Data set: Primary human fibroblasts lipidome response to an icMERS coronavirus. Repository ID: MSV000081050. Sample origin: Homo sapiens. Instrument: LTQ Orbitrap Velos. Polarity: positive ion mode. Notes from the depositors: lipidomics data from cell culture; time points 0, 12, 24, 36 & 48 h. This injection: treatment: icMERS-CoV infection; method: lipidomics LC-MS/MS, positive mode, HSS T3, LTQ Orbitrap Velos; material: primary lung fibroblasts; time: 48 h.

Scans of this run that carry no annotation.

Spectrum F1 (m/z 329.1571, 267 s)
- (255.1280 1.00)
- (197.0702 0.47)
- (136.9584 0.27)
- (183.0737 0.26)
- (181.0346 0.19)
- (195.1104 0.18)
- (122.9753 0.16)
- (269.3244 0.12)
- (252.9777 0.09)
- (137.9872 0.07)
- (311.2524 0.06)
- (237.1012 0.06)
- (139.0723 0.06)
- (250.9525 0.05)
- (239.1598 0.05)

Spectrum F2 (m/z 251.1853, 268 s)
- (233.0698 1.00)
- (117.0119 0.29)
- (175.0720 0.24)
- (58.9552 0.10)
- (193.0729 0.07)

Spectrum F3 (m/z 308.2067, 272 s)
- (103.0386 1.00)
- (249.1959 0.69)
- (146.1331 0.65)
- (172.9427 0.58)
- (153.1206 0.56)
- (248.7832 0.47)

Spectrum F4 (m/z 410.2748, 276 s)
- (392.2864 1.00)
- (329.2604 0.50)
- (123.0394 0.47)
- (295.2615 0.38)
- (97.1088 0.30)
- (347.2890 0.27)
- (141.0818 0.27)
- (365.3474 0.25)
- (165.0085 0.18)
- (99.0434 0.17)
- (138.9716 0.16)
- (393.3569 0.15)
- (349.9846 0.15)
- (263.1905 0.13)
- (313.3538 0.11)
- (137.1206 0.11)
- (109.1242 0.11)
- (319.2334 0.11)
- (95.0813 0.11)
- (309.3181 0.10)
- (155.1510 0.10)
- (181.1505 0.09)
- (278.1421 0.08)
- (101.0251 0.07)
- (323.2993 0.07)
- (121.0519 0.07)
- (239.2097 0.07)
- (258.2735 0.07)
- (140.1510 0.07)
- (179.1711 0.07)
- (354.3336 0.07)
- (364.4200 0.07)
- (115.0769 0.07)
- (111.0873 0.07)
- (112.9740 0.06)
- (331.2963 0.06)

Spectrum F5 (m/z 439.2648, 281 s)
- (379.1731 1.00)
- (363.3863 0.98)
- (365.2422 0.84)
- (309.2141 0.57)
- (334.3823 0.56)
- (383.2756 0.55)
- (431.0148 0.53)
- (164.9420 0.50)
- (351.3172 0.45)
- (381.4380 0.42)
- (209.0168 0.35)
- (242.7985 0.30)
- (183.0548 0.29)
- (357.4104 0.28)
- (394.2255 0.27)
- (407.2191 0.27)
- (354.1101 0.26)
- (335.3033 0.25)
- (213.2217 0.24)
- (215.1902 0.24)
- (408.1402 0.23)
- (367.2870 0.23)
- (125.9611 0.23)
- (289.1933 0.22)
- (397.3300 0.22)
- (317.2332 0.21)
- (279.2149 0.21)
- (286.8728 0.20)
- (276.1788 0.20)
- (376.2616 0.19)
- (302.2771 0.19)
- (143.9074 0.18)
- (227.2872 0.18)
- (339.3607 0.17)
- (291.0580 0.17)
- (355.3560 0.16)

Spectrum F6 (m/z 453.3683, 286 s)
- (435.3993 1.00)
- (210.1242 0.64)
- (227.1591 0.30)
- (244.1023 0.28)
- (436.3570 0.20)
- (226.1405 0.20)
- (417.3830 0.10)
- (418.3555 0.05)

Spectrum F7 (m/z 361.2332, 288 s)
- (255.1961 1.00)
- (316.2964 0.75)
- (197.1188 0.70)
- (269.1592 0.69)
- (213.1450 0.69)
- (343.3083 0.67)
- (287.2644 0.62)
- (229.1742 0.51)
- (155.0079 0.38)
- (327.3395 0.37)
- (211.1774 0.36)
- (298.1984 0.36)
- (137.0575 0.34)
- (301.2869 0.32)
- (315.3746 0.32)
- (329.2707 0.28)
- (183.1396 0.27)
- (302.2475 0.27)
- (203.1721 0.27)
- (270.2613 0.23)
- (344.3005 0.21)
- (267.1797 0.21)
- (123.0131 0.20)
- (241.0853 0.20)
- (139.0901 0.20)
- (195.2350 0.19)
- (181.1173 0.19)
- (271.3015 0.16)
- (153.0497 0.16)
- (297.3035 0.16)
- (237.2488 0.16)
- (223.2199 0.15)
- (282.2833 0.12)
- (273.2771 0.12)
- (258.9654 0.11)
- (185.1870 0.11)

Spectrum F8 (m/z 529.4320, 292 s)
- (302.2450 1.00)
- (286.3314 1.00)
- (453.4931 0.79)
- (471.1827 0.21)
- (512.2736 0.17)
- (511.4105 0.16)
- (455.1996 0.12)
- (444.8759 0.07)
- (399.3956 0.07)
- (481.3242 0.07)
- (301.0036 0.06)
- (442.2948 0.06)
- (307.2243 0.06)
- (513.2816 0.05)
- (228.1882 0.05)
- (265.1765 0.05)
- (327.1769 0.04)
- (425.1588 0.04)
- (460.1616 0.04)

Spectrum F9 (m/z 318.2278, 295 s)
- (255.1028 1.00)
- (273.1119 0.39)
- (301.1640 0.26)
- (137.0670 0.19)
- (179.1064 0.16)
- (123.0487 0.11)
- (300.0981 0.11)
- (102.0255 0.10)
- (95.0954 0.09)
- (98.9928 0.09)
- (96.9482 0.08)
- (283.1733 0.08)
- (215.0350 0.08)
- (177.0954 0.07)
- (157.0599 0.07)
- (112.9545 0.07)
- (218.1120 0.07)
- (127.1252 0.06)
- (141.0394 0.06)
- (244.2054 0.06)
- (138.9762 0.05)
- (153.0448 0.05)
- (101.0273 0.05)
- (226.8463 0.05)
- (109.0812 0.05)
- (217.1129 0.05)
- (155.0159 0.05)
- (125.0553 0.04)
- (121.0626 0.04)
- (237.2252 0.04)

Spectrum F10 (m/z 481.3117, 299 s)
- (405.3170 1.00)
- (436.2786 0.75)
- (387.3568 0.69)
- (463.3875 0.55)
- (369.1724 0.50)
- (423.2535 0.48)
- (421.2295 0.26)
- (473.7258 0.24)
- (157.1073 0.20)
- (361.2463 0.18)
- (437.3607 0.17)
- (137.1292 0.16)
- (422.4930 0.14)
- (123.0201 0.14)
- (386.7305 0.12)
- (435.5052 0.11)
- (273.2476 0.11)
- (399.4198 0.11)
- (215.2110 0.10)
- (407.2861 0.10)
- (419.4695 0.10)
- (396.1104 0.09)
- (181.0480 0.09)
- (321.2819 0.09)
- (403.3304 0.09)
- (464.1442 0.08)
- (169.0348 0.08)
- (167.0549 0.08)
- (450.7738 0.06)
- (212.0971 0.06)
- (341.1262 0.06)
- (425.4251 0.06)
- (365.2234 0.05)
- (455.0285 0.05)
- (397.3618 0.05)
- (221.2039 0.05)

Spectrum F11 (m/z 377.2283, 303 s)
- (359.3262 1.00)
- (209.1454 0.89)
- (332.2088 0.89)
- (360.2572 0.66)
- (122.9830 0.33)
- (345.2180 0.33)
- (317.1964 0.32)
- (293.1089 0.30)
- (342.2584 0.28)
- (302.3659 0.27)
- (296.2231 0.26)
- (137.0048 0.24)
- (280.1333 0.24)
- (331.3698 0.24)
- (295.1814 0.24)
- (247.1209 0.20)
- (299.0439 0.20)
- (156.0704 0.19)
- (345.8286 0.19)
- (113.9953 0.18)
- (240.0937 0.17)
- (116.0803 0.16)
- (281.2050 0.16)
- (271.1617 0.15)
- (303.2430 0.14)
- (237.2258 0.14)
- (220.2644 0.14)
- (162.1594 0.14)
- (297.2681 0.13)
- (289.3085 0.13)
- (177.0696 0.13)
- (292.2536 0.12)
- (230.1690 0.12)
- (197.1991 0.12)
- (124.0423 0.12)
- (142.0418 0.12)

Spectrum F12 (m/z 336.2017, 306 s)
- (273.1206 1.00)
- (318.3132 0.96)
- (262.2560 0.45)
- (123.1476 0.32)
- (113.0364 0.26)
- (139.1080 0.18)
- (277.0016 0.12)
- (131.0587 0.12)
- (288.2744 0.10)
- (121.0963 0.10)
- (107.1214 0.10)
- (170.2076 0.09)
- (83.0188 0.09)
- (197.2427 0.09)
- (300.3462 0.09)
- (297.1893 0.08)
- (280.2003 0.08)
- (251.2833 0.08)
- (222.1090 0.08)
- (278.2171 0.07)
- (220.1914 0.07)
- (180.1718 0.07)
- (111.8605 0.07)
- (175.0752 0.06)
- (291.3600 0.06)
- (206.0660 0.06)
- (235.2714 0.06)
- (260.2926 0.06)
- (191.1834 0.05)
- (257.2657 0.05)
- (319.2823 0.05)
- (143.0985 0.04)
- (152.1205 0.04)

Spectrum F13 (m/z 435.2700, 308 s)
- (389.3024 1.00)
- (351.1221 0.58)
- (417.3905 0.26)
- (323.0370 0.17)
- (372.3148 0.15)
- (418.4589 0.08)
- (213.0868 0.07)
- (277.0770 0.07)
- (390.3476 0.07)
- (375.3036 0.06)
- (333.2925 0.06)
- (324.9572 0.06)
- (330.0161 0.05)
- (391.0930 0.05)
- (287.2311 0.05)
- (126.0443 0.05)
- (399.3879 0.04)
- (269.2275 0.04)

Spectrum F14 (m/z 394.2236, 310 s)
- (377.3558 1.00)
- (376.4203 0.69)
- (99.0690 0.22)
- (331.3407 0.18)
- (349.2374 0.15)
- (358.3431 0.15)
- (97.1067 0.15)
- (95.1054 0.13)
- (157.1421 0.13)
- (121.1587 0.12)
- (278.2180 0.11)
- (209.1737 0.10)
- (127.0109 0.09)
- (141.0900 0.09)
- (161.2038 0.09)
- (137.1746 0.09)
- (125.0857 0.08)
- (304.3192 0.08)
- (378.1556 0.08)
- (263.0215 0.07)
- (297.3193 0.07)
- (343.1847 0.07)
- (292.2827 0.07)
- (313.2884 0.07)
- (350.1515 0.07)
- (171.0453 0.07)
- (153.1273 0.06)
- (293.1280 0.06)
- (173.1977 0.06)
- (155.1471 0.06)
- (111.0152 0.05)
- (197.1056 0.05)
- (271.3056 0.05)
- (279.3446 0.05)
- (273.1554 0.05)
- (213.1711 0.05)

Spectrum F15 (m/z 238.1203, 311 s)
- (156.1381 1.00)
- (238.1202 0.46)
- (180.0783 0.16)
- (98.0961 0.12)

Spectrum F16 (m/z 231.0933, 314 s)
- (213.1439 1.00)
- (214.1317 0.68)
- (203.1251 0.67)
- (185.1600 0.43)
- (171.1376 0.32)
- (157.0983 0.25)
- (123.0264 0.21)
- (175.0755 0.16)
- (170.1304 0.13)
- (141.0734 0.12)
- (130.8926 0.11)
- (112.9707 0.11)
- (197.0898 0.10)
- (171.8849 0.10)
- (112.0298 0.09)
- (167.1294 0.07)
- (217.1684 0.06)
- (174.1994 0.05)
- (83.0793 0.05)
- (157.8945 0.04)

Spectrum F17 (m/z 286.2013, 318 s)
- (269.2350 1.00)
- (251.2542 0.34)
- (268.2620 0.30)
- (169.0554 0.18)
- (241.1933 0.15)
- (123.1342 0.10)
- (223.2244 0.09)
- (255.3091 0.06)
- (254.2076 0.06)
- (211.1608 0.05)
- (240.0215 0.04)
- (205.1951 0.04)

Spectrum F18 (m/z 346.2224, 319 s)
- (283.2655 1.00)
- (301.2388 0.97)
- (329.3050 0.71)
- (328.2645 0.60)
- (139.1663 0.55)
- (211.1537 0.55)
- (123.1590 0.37)
- (113.0734 0.33)
- (272.2912 0.29)
- (300.1497 0.28)
- (314.2674 0.21)
- (254.1722 0.21)
- (219.2546 0.19)
- (228.7407 0.19)
- (246.2698 0.18)
- (311.2241 0.16)
- (189.1345 0.16)
- (225.1083 0.15)
- (251.2168 0.14)
- (209.1818 0.13)
- (173.1364 0.13)
- (148.0266 0.13)
- (216.1189 0.12)
- (274.2794 0.12)
- (214.2077 0.12)
- (114.9458 0.11)
- (330.2448 0.11)
- (163.1947 0.11)
- (195.2259 0.11)
- (321.2798 0.10)
- (247.1756 0.10)
- (213.1207 0.09)
- (312.3329 0.09)
- (243.1843 0.09)
- (109.1015 0.09)
- (155.1303 0.09)

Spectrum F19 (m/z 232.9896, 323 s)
- (205.1954 1.00)
- (187.0628 0.85)
- (215.1309 0.72)
- (170.9818 0.57)
- (135.0789 0.31)
- (191.0921 0.17)
- (149.0560 0.14)
- (173.1531 0.11)
- (111.0160 0.09)
- (175.1119 0.08)
- (189.2033 0.06)
- (199.1906 0.06)
- (169.0452 0.06)
- (113.1049 0.05)
- (216.2274 0.05)
- (161.1386 0.04)

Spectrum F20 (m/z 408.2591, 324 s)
- (390.2851 1.00)
- (345.2213 0.65)
- (363.2900 0.33)
- (292.2786 0.28)
- (391.2474 0.27)
- (334.2728 0.19)
- (111.0887 0.15)
- (97.0863 0.14)
- (157.0713 0.14)
- (95.0981 0.11)
- (123.0291 0.10)
- (113.0646 0.09)
- (99.1278 0.08)
- (215.1733 0.08)
- (348.2633 0.08)
- (360.3636 0.08)
- (109.1094 0.08)
- (278.2752 0.07)
- (101.1369 0.07)
- (359.0605 0.06)
- (276.3026 0.06)
- (251.2557 0.06)
- (349.2508 0.06)
- (293.2561 0.06)
- (392.3299 0.06)
- (322.2890 0.05)
- (311.2419 0.05)
- (305.2346 0.05)
- (257.1746 0.05)
- (173.1050 0.04)
- (327.3641 0.04)
- (211.1544 0.04)
- (270.2758 0.04)

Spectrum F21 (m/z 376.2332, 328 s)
- (359.2233 1.00)
- (313.2288 0.85)
- (331.2284 0.79)
- (358.2431 0.67)
- (116.0399 0.63)
- (209.0523 0.53)
- (341.2367 0.53)
- (123.0712 0.48)
- (295.1047 0.31)
- (279.2713 0.28)
- (155.0710 0.25)
- (112.9921 0.19)
- (191.0735 0.19)
- (157.0192 0.16)
- (139.0257 0.15)
- (107.0979 0.15)
- (183.1950 0.14)
- (99.0840 0.14)
- (332.1060 0.13)
- (97.0913 0.13)
- (137.1176 0.12)
- (121.0686 0.12)
- (317.3219 0.12)
- (227.2321 0.11)
- (84.1008 0.11)
- (197.0937 0.11)
- (229.1787 0.10)
- (332.9917 0.10)
- (255.0670 0.10)
- (125.0381 0.10)
- (109.1361 0.09)
- (181.2000 0.09)
- (141.1153 0.09)
- (117.0750 0.09)
- (257.1729 0.09)
- (198.2526 0.08)

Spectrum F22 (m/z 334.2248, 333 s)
- (316.3642 1.00)
- (113.0198 0.73)
- (317.1550 0.31)
- (251.2612 0.28)
- (168.9886 0.27)
- (101.0516 0.26)
- (97.0545 0.26)
- (111.0401 0.24)
- (289.2269 0.22)
- (271.2215 0.21)
- (171.1882 0.20)
- (149.0006 0.19)
- (253.2831 0.11)
- (126.9995 0.10)
- (260.3010 0.10)
- (115.0797 0.10)
- (141.0177 0.09)
- (109.0782 0.08)
- (167.1078 0.08)
- (233.1394 0.08)
- (153.0560 0.07)
- (250.1513 0.06)
- (129.1480 0.05)
- (302.3438 0.05)
- (213.1924 0.05)
- (189.0323 0.05)
- (292.3232 0.05)
- (320.2120 0.04)
- (125.0701 0.04)
- (231.1911 0.04)
- (183.1886 0.04)

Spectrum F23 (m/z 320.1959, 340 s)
- (99.0091 1.00)
- (302.1973 0.84)
- (303.2147 0.58)
- (139.0763 0.40)
- (157.1319 0.36)
- (125.1228 0.35)
- (115.0965 0.33)
- (237.1259 0.31)
- (163.1935 0.29)
- (273.2726 0.22)
- (207.2271 0.19)
- (195.1826 0.17)
- (143.1284 0.17)
- (227.2601 0.15)
- (275.2504 0.15)
- (257.2690 0.13)
- (246.1926 0.12)
- (221.1200 0.12)
- (285.1039 0.09)
- (247.2081 0.09)
- (185.1493 0.09)
- (223.2272 0.08)
- (262.2198 0.08)
- (101.0550 0.07)
- (260.2557 0.07)
- (238.1393 0.06)
- (141.0841 0.06)
- (236.0723 0.06)
- (107.0796 0.06)
- (210.7619 0.06)
- (183.2322 0.06)
- (270.2688 0.06)
- (274.1168 0.05)
- (277.2575 0.05)
- (165.0659 0.04)
- (186.1846 0.04)

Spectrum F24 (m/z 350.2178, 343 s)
- (332.2428 1.00)
- (292.3340 0.57)
- (276.2509 0.30)
- (140.0619 0.17)
- (99.1155 0.15)
- (333.3092 0.14)
- (287.2295 0.13)
- (125.1674 0.12)
- (290.1737 0.12)
- (266.2763 0.10)
- (318.1625 0.10)
- (101.0198 0.09)
- (183.1281 0.09)
- (69.0660 0.08)
- (141.0839 0.08)
- (305.3529 0.08)
- (253.2059 0.07)
- (229.1193 0.07)
- (111.0157 0.07)
- (163.0127 0.07)
- (250.1828 0.06)
- (264.0244 0.06)
- (97.0765 0.06)
- (262.1935 0.06)
- (230.1052 0.06)
- (220.2169 0.06)
- (247.1259 0.05)
- (249.2075 0.05)
- (277.1788 0.05)
- (189.1049 0.04)
- (234.2108 0.04)
- (184.1816 0.04)

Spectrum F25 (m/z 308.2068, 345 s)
- (291.2284 1.00)
- (290.2737 0.73)
- (101.1246 0.27)
- (263.1903 0.18)
- (265.1339 0.09)
- (245.3068 0.08)
- (251.2401 0.08)
- (252.1455 0.08)
- (250.1944 0.07)
- (249.1537 0.06)
- (273.2167 0.05)
- (218.1504 0.05)
- (196.2183 0.04)
- (143.1372 0.04)
- (276.2731 0.04)
- (210.1748 0.04)
- (247.2724 0.04)
- (166.1690 0.04)

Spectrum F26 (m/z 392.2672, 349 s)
- (292.1700 1.00)
- (374.3036 0.21)
- (329.1841 0.14)
- (113.0507 0.10)
- (148.9243 0.09)
- (280.1837 0.05)
- (96.9581 0.05)
- (99.0657 0.05)
- (122.9792 0.04)

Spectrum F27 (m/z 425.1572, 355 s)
- (408.3451 1.00)
- (407.3445 0.96)
- (210.2026 0.27)
- (380.3514 0.16)
- (365.2332 0.14)
- (351.1918 0.13)
- (379.3804 0.12)
- (198.1530 0.09)
- (390.3707 0.07)
- (216.2003 0.07)
- (182.1496 0.06)
- (168.1499 0.06)
- (295.2743 0.06)
- (251.2535 0.06)
- (393.2943 0.05)
- (199.2283 0.04)
- (123.0950 0.04)
- (197.1322 0.04)

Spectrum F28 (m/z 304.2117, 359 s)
- (211.1324 1.00)
- (113.0597 0.72)
- (121.0998 0.46)
- (151.1655 0.39)
- (207.1361 0.36)
- (140.8797 0.35)

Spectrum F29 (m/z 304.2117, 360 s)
- (287.2431 1.00)
- (211.1716 0.65)
- (286.2214 0.63)
- (269.1255 0.44)
- (99.0405 0.26)
- (97.1029 0.21)
- (241.2303 0.19)
- (139.0909 0.17)
- (251.2432 0.16)
- (274.6965 0.13)
- (126.9729 0.13)
- (112.9976 0.12)
- (111.1105 0.12)
- (258.2383 0.11)
- (185.1758 0.10)
- (101.1141 0.10)
- (155.0826 0.10)
- (169.1113 0.09)
- (262.0521 0.09)
- (261.1648 0.08)
- (219.1320 0.08)
- (247.0442 0.07)
- (276.1905 0.07)
- (125.1263 0.07)
- (270.0922 0.06)
- (137.0751 0.06)
- (109.1115 0.06)
- (253.0632 0.06)
- (197.1782 0.06)
- (272.1964 0.05)
- (223.1891 0.05)
- (237.2575 0.05)
- (170.2109 0.05)
- (151.0927 0.04)
- (230.2807 0.04)
- (123.1152 0.04)

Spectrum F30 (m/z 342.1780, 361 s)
- (324.2953 1.00)
- (325.1921 0.74)
- (297.2306 0.46)
- (279.2155 0.33)
- (269.2201 0.22)
- (267.1559 0.19)
- (307.2618 0.18)
- (310.2290 0.14)
- (299.2855 0.13)
- (226.1241 0.13)
- (237.2527 0.13)
- (285.2503 0.10)
- (198.1047 0.09)
- (207.1227 0.09)
- (261.2695 0.08)
- (231.0483 0.08)
- (252.1958 0.07)
- (91.0252 0.07)
- (134.9386 0.07)
- (177.1489 0.06)
- (298.3176 0.06)
- (241.2405 0.06)
- (197.1167 0.06)
- (228.1606 0.05)
- (257.0226 0.05)
- (224.1851 0.05)
- (300.2341 0.05)
- (113.0182 0.05)
- (161.1097 0.05)
- (106.0050 0.05)
- (206.1654 0.05)
- (183.2027 0.05)
- (74.0891 0.04)
- (256.1147 0.04)
